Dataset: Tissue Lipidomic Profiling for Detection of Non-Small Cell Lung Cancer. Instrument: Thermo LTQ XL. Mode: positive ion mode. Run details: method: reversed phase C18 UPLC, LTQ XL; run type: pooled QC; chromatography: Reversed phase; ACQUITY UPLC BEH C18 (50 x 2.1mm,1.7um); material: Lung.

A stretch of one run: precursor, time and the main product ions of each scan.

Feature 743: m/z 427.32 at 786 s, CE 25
134.171 34%; 155.829 26%; 174.938 29%; 182.004 27%; 196.984 29%; 197.134 100%; 198.990 71%; 238.795 31%; 240.100 30%; 260.859 28%; 269.865 26%; 278.904 35%; 283.757 71%; 295.293 30%; 325.078 31%; 325.792 28%; 327.826 28%; 364.087 28%

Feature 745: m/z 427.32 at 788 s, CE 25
133.070 28%; 197.135 97%; 198.991 62%; 203.086 32%; 205.159 30%; 215.273 34%; 233.243 29%; 234.875 28%; 283.758 100%; 322.355 36%; 324.324 34%

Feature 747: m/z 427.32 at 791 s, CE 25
107.006 40%; 141.916 33%; 197.132 100%; 198.993 77%; 212.029 30%; 217.125 32%; 242.959 34%; 249.105 30%; 257.891 28%; 283.757 67%; 294.233 36%; 306.714 32%; 324.328 54%; 416.080 32%

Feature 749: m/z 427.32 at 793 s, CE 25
137.068 23%; 161.206 26%; 173.068 24%; 190.945 30%; 197.133 71%; 198.988 45%; 245.749 23%; 263.231 26%; 272.952 26%; 280.885 26%; 283.757 100%; 284.878 36%; 339.700 25%; 417.922 22%

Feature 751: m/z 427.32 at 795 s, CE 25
136.930 36%; 141.942 32%; 164.198 33%; 173.091 41%; 181.788 41%; 197.135 96%; 198.993 100%; 227.959 35%; 269.212 40%; 283.758 71%; 294.054 37%; 405.427 44%

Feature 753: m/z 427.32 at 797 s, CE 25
108.874 29%; 145.137 30%; 197.137 100%; 198.985 76%; 281.764 28%; 283.758 70%; 324.072 31%

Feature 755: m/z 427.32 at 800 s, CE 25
144.021 31%; 186.891 31%; 197.133 100%; 198.987 49%; 211.855 39%; 249.870 35%; 281.067 35%; 283.758 57%; 319.334 42%; 364.845 38%

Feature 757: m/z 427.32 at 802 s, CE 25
112.011 26%; 141.957 25%; 197.133 100%; 198.988 69%; 220.899 35%; 244.082 30%; 280.065 36%; 283.756 92%; 301.059 28%; 320.860 29%; 324.326 51%; 330.717 27%; 384.663 26%; 409.431 29%

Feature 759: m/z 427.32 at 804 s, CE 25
121.838 32%; 124.101 33%; 130.046 31%; 148.968 31%; 160.149 36%; 161.201 31%; 181.063 31%; 197.134 100%; 198.815 36%; 198.991 74%; 218.792 37%; 242.256 33%; 256.807 33%; 277.903 32%; 281.738 34%; 283.756 88%; 290.811 34%; 299.927 43%; 302.075 33%; 324.327 48%; 406.224 36%; 420.399 38%

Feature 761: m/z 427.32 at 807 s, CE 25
148.956 35%; 197.131 100%; 198.991 67%; 199.000 41%; 255.317 34%; 255.841 32%; 272.866 33%; 280.061 30%; 283.352 38%; 283.757 79%; 323.170 31%; 324.325 57%; 366.040 31%; 400.817 30%; 411.116 31%

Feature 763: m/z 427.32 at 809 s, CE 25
106.864 22%; 115.110 23%; 136.989 23%; 168.085 22%; 181.908 26%; 197.128 76%; 198.993 51%; 208.993 24%; 222.055 25%; 261.228 25%; 283.757 100%; 292.158 25%; 304.927 22%; 324.327 60%; 343.032 26%; 365.202 27%

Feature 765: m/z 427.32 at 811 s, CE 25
122.052 31%; 145.183 26%; 161.011 33%; 194.780 29%; 197.126 83%; 198.987 73%; 204.069 26%; 209.838 36%; 213.088 27%; 275.816 29%; 282.918 32%; 283.758 100%; 324.326 60%; 335.129 31%; 352.984 32%; 358.109 30%; 381.160 26%
